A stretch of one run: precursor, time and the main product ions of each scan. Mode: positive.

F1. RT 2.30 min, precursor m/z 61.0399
61.0110,166; 61.0287,129; 61.0400,461; 61.0417,142; 61.0480,999;
61.0780,6; 61.0844,37

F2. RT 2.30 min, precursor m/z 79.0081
61.0109,351; 62.0187,85; 62.9901,36; 63.9979,999

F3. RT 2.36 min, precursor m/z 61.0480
61.0109,353; 61.0287,182; 61.0400,781; 61.0416,152; 61.0480,999;
61.0844,90

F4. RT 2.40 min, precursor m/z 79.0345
61.0108,341; 62.0187,83; 62.9901,36; 63.9979,999

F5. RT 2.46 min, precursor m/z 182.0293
116.9664,45; 130.9821,64; 136.0760,64; 144.9977,65; 156.9978,45;
159.0134,999; 164.0709,63; 173.0292,30

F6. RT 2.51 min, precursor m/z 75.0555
56.9651,20; 57.0451,210; 57.0531,332; 58.0290,546; 58.0371,112;
58.0529,35; 75.0555,999

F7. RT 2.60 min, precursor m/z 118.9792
79.0544,41; 91.0544,999; 117.0701,47

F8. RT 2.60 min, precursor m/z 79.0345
61.0109,351; 62.0187,83; 62.9901,33; 63.9979,999

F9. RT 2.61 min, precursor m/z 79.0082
61.0108,351; 62.0187,82; 62.9901,34; 63.9979,999

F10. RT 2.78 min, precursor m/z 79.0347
61.0109,341; 62.0187,84; 62.9901,34; 63.9979,999

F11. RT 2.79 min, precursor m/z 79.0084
61.0108,348; 62.0187,82; 62.9901,39; 63.9979,999

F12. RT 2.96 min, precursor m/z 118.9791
56.9425,38; 72.9373,41; 90.9480,76; 91.0545,999; 104.9636,141;
117.0700,47

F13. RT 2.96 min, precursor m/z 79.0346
61.0109,342; 62.0187,83; 62.9901,37; 63.9979,999

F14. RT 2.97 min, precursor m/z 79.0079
61.0109,350; 62.0187,82; 62.9901,33; 63.9979,999

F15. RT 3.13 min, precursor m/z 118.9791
56.9427,35; 72.9375,38; 90.9478,88; 91.0544,999; 102.9482,36;
104.9636,129; 117.0705,37

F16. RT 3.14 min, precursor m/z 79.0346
61.0109,346; 62.0187,83; 62.9901,36; 63.9979,999

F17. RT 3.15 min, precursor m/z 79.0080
61.0108,344; 62.0187,84; 62.9901,36; 63.9979,999

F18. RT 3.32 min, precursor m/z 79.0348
61.0108,345; 62.0187,83; 62.9901,36; 63.9979,999

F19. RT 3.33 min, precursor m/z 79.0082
61.0109,340; 62.0187,83; 62.9901,36; 63.9979,999

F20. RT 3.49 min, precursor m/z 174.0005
116.9664,153; 117.9663,53; 130.9821,82; 131.9535,75; 131.9818,78;
132.0810,43; 144.9978,30; 145.9971,71; 157.9969,46; 159.0135,150;
159.9850,124; 160.0139,999

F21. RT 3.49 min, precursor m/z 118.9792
56.9425,47; 72.9373,38; 90.9479,84; 91.0544,999; 104.9636,131;
117.0700,43

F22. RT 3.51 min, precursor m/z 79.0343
61.0108,343; 62.0187,84; 62.9901,36; 63.9979,999

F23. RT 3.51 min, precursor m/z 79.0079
61.0109,350; 62.0187,84; 62.9901,36; 63.9979,999

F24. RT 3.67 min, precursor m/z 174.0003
116.9663,182; 117.9662,58; 130.9820,101; 131.9535,83; 131.9817,82;
132.0810,43; 144.9976,31; 145.9971,81; 157.9968,48; 159.0134,158;
159.9849,148; 160.0138,999

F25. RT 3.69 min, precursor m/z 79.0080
61.0108,339; 62.0186,84; 62.9901,35; 63.9979,999

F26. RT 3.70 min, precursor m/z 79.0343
61.0108,347; 62.0187,87; 62.9901,38; 63.9979,999

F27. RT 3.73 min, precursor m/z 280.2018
139.1232,349; 142.0865,999; 280.2022,142

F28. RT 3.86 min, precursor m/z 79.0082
61.0108,342; 62.0187,85; 62.9901,37; 63.9979,999

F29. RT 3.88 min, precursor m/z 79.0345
61.0108,346; 62.0187,83; 62.9901,38; 63.9979,999

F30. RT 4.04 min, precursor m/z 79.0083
61.0109,342; 62.0187,87; 62.9901,37; 63.9979,999

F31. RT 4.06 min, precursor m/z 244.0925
180.0634,210; 181.0663,999; 197.0899,44; 198.0934,282

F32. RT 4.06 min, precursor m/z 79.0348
61.0108,347; 62.0187,85; 62.9901,37; 63.9979,999

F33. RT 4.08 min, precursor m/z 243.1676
180.0632,999; 197.0898,289

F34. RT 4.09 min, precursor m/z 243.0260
180.0631,999; 197.0898,280

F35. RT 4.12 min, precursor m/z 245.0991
180.0633,999; 181.0668,292; 182.0691,894; 197.0899,277; 198.0934,53;
199.0960,241; 245.1003,217

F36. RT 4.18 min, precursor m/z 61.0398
61.0109,503; 61.0287,241; 61.0399,999; 61.0480,150; 61.0650,178;
61.0844,142

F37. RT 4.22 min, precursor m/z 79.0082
61.0108,339; 62.0187,86; 62.9901,36; 63.9979,999

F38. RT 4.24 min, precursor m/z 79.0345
61.0109,334; 62.0187,83; 62.9901,37; 63.9979,999

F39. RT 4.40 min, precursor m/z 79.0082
61.0108,341; 62.0187,88; 62.9901,37; 63.9979,999

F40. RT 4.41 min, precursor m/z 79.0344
61.0108,342; 62.0186,90; 62.9901,38; 63.9979,999

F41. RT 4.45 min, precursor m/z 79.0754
61.0108,349; 62.0186,86; 62.9901,38; 63.9979,999

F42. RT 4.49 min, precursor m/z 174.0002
116.9664,165; 117.9664,66; 130.9821,95; 131.9535,72; 131.9818,79;
132.0810,64; 144.9978,33; 145.9970,84; 157.9982,45; 159.0135,149;
159.9849,122; 160.0138,999

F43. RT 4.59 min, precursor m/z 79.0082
61.0108,344; 62.0187,84; 62.9901,35; 63.9979,999

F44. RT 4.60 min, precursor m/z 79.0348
61.0108,343; 62.0186,85; 62.9901,37; 63.9979,999

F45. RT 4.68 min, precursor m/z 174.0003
116.9664,176; 117.9663,59; 130.9821,97; 131.9536,85; 131.9818,76;
132.0811,48; 144.9977,34; 145.9972,83; 157.9970,44; 159.0135,145;
159.9850,143; 160.0139,999

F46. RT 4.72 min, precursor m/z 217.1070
83.0493,67; 83.0856,42; 85.0651,54; 87.0443,32; 101.0600,51;
111.0442,261; 127.0754,40; 129.0548,90; 155.0705,999; 157.0183,68;
171.1174,35; 173.0811,233; 199.0971,43; 217.1070,619

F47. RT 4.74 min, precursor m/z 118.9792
56.9425,54; 72.9372,50; 90.9479,99; 91.0544,999; 104.9635,118;
117.0700,40

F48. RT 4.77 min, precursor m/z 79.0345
61.0108,347; 62.0187,82; 62.9901,35; 63.9979,999

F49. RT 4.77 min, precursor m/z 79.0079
61.0109,344; 62.0187,84; 62.9901,36; 63.9979,999

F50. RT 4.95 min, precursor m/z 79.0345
61.0108,344; 62.0187,83; 62.9901,37; 63.9979,999

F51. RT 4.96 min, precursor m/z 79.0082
61.0109,349; 62.0187,83; 62.9901,37; 63.9979,999

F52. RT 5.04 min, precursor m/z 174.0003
116.9664,192; 117.9663,57; 130.9821,107; 131.9536,101; 131.9818,73;
132.0811,48; 144.9978,32; 145.9971,83; 157.9970,40; 159.0135,152;
159.9850,152; 160.0138,999

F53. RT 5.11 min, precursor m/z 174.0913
116.9664,85; 117.9663,28; 130.9820,49; 131.9534,44; 131.9817,44;
132.0809,36; 144.9976,18; 145.9971,39; 157.9970,26; 159.0134,77;
159.9849,64; 160.0136,486; 174.0917,999

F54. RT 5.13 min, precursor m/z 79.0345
61.0109,343; 62.0187,85; 62.9901,36; 63.9979,999

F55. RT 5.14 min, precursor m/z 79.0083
61.0109,342; 62.0187,82; 62.9901,35; 63.9979,999

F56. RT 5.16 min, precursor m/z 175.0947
118.9632,54; 132.9789,96; 146.9946,91; 158.9947,57; 161.0103,999;
175.0950,856

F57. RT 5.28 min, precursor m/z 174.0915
116.9664,74; 117.9663,21; 130.9821,39; 131.9535,41; 131.9817,34;
132.0810,22; 144.9977,16; 145.9970,28; 157.9969,21; 159.0135,63;
159.9849,62; 160.0136,382; 174.0917,999

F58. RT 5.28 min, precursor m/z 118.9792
56.9426,42; 72.9373,52; 79.0545,31; 90.9479,98; 91.0544,999;
104.9636,147; 117.0701,44

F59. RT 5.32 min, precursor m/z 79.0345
61.0109,350; 62.0187,83; 62.9901,34; 63.9979,999

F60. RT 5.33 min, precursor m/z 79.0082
61.0108,354; 62.0187,81; 62.9901,35; 63.9979,999

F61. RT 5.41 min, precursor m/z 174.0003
116.9664,179; 117.9663,61; 130.9821,108; 131.9535,80; 131.9818,74;
132.0810,58; 144.9978,35; 145.9972,80; 157.9971,48; 159.0135,156;
159.9850,149; 160.0138,999

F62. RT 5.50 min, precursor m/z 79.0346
61.0108,343; 62.0187,83; 62.9901,36; 63.9979,999

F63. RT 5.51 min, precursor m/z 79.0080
61.0109,335; 62.0187,83; 62.9901,36; 63.9979,999

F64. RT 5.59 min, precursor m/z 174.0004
116.9664,167; 117.9663,55; 130.9821,86; 131.9536,75; 131.9818,86;
132.0810,63; 144.9978,35; 145.9971,69; 157.9969,45; 159.0135,152;
159.9851,127; 160.0138,999

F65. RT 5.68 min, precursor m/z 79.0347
61.0109,345; 62.0187,81; 62.9901,37; 63.9979,999

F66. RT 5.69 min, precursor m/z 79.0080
61.0109,350; 62.0187,81; 62.9901,36; 63.9979,999

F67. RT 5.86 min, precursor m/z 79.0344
61.0108,332; 62.0187,83; 62.9901,33; 63.9979,999

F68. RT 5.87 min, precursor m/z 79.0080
61.0109,341; 62.0187,85; 62.9901,37; 63.9979,999

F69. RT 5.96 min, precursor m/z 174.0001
116.9664,178; 117.9663,60; 130.9821,97; 131.9535,99; 131.9818,77;
132.0810,59; 144.9977,33; 145.9970,80; 157.9971,50; 159.0135,158;
159.9849,153; 160.0137,999

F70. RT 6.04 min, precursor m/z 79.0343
61.0108,343; 62.0187,84; 62.9901,36; 63.9979,999

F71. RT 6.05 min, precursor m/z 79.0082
61.0108,344; 62.0187,84; 62.9901,37; 63.9979,999

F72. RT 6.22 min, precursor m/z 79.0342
61.0108,344; 62.0187,86; 62.9901,36; 63.9979,999

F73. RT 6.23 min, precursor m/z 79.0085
61.0108,345; 62.0187,82; 62.9901,37; 63.9979,999

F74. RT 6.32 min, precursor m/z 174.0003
116.9664,171; 117.9663,59; 130.9821,92; 131.9535,88; 131.9817,76;
132.0810,66; 144.9977,31; 145.9972,89; 157.9970,50; 159.0135,155;
159.9850,133; 160.0137,999

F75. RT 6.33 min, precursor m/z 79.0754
61.0108,345; 62.0187,87; 62.9901,38; 63.9979,999

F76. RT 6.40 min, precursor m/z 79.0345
61.0109,343; 62.0187,82; 62.9902,36; 63.9979,999

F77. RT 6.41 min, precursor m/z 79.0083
61.0109,344; 62.0187,85; 62.9901,36; 63.9979,999

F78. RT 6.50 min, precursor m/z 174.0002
116.9664,196; 117.9663,57; 130.9821,111; 131.9535,85; 131.9817,78;
132.0810,51; 144.9978,40; 145.9971,87; 157.9969,42; 159.0135,155;
159.9850,154; 160.0138,999

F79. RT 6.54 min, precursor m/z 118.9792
56.9424,49; 72.9373,42; 90.9479,81; 91.0544,999; 102.9481,35;
104.9636,106; 117.0702,44

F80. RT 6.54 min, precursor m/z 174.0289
116.9664,173; 117.9663,61; 130.9821,104; 131.9535,91; 131.9817,79;
132.0809,47; 144.9977,31; 145.9970,72; 157.9981,42; 159.0134,159;
159.9850,134; 160.0138,999

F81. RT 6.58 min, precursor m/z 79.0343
61.0109,342; 62.0187,84; 62.9901,37; 63.9979,999

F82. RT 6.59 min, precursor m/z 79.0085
61.0109,344; 62.0187,82; 62.9901,35; 63.9979,999

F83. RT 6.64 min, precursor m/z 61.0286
61.0109,460; 61.0287,239; 61.0399,999; 61.0651,203; 61.0844,133

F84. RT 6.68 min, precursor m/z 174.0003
116.9664,149; 117.9663,53; 130.9821,94; 131.9535,79; 131.9817,77;
132.0810,63; 144.9977,32; 145.9971,80; 157.9979,45; 159.0135,152;
159.9850,139; 160.0138,999

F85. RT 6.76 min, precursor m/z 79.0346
61.0108,339; 62.0187,83; 62.9901,37; 63.9979,999

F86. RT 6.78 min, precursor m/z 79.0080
61.0109,352; 62.0187,87; 62.9901,38; 63.9979,999

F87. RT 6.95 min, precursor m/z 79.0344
61.0108,347; 62.0186,83; 62.9901,37; 63.9978,999

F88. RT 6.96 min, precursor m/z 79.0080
61.0109,346; 62.0187,83; 62.9901,35; 63.9979,999

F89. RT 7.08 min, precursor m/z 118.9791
56.9425,43; 72.9373,65; 90.9479,88; 91.0544,999; 102.9479,31;
104.9635,132; 108.9584,33; 117.0698,45

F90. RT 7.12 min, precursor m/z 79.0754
61.0108,339; 62.0187,84; 62.9901,37; 63.9979,999

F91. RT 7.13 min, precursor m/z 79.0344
61.0109,342; 62.0187,87; 62.9901,35; 63.9979,999

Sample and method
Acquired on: Q Exactive HF
Extract: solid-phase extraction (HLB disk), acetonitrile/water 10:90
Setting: river, Luxembourg monitoring
Method: LC-HRMS Q Exactive HF, positive mode
Material: river surface water
Dataset: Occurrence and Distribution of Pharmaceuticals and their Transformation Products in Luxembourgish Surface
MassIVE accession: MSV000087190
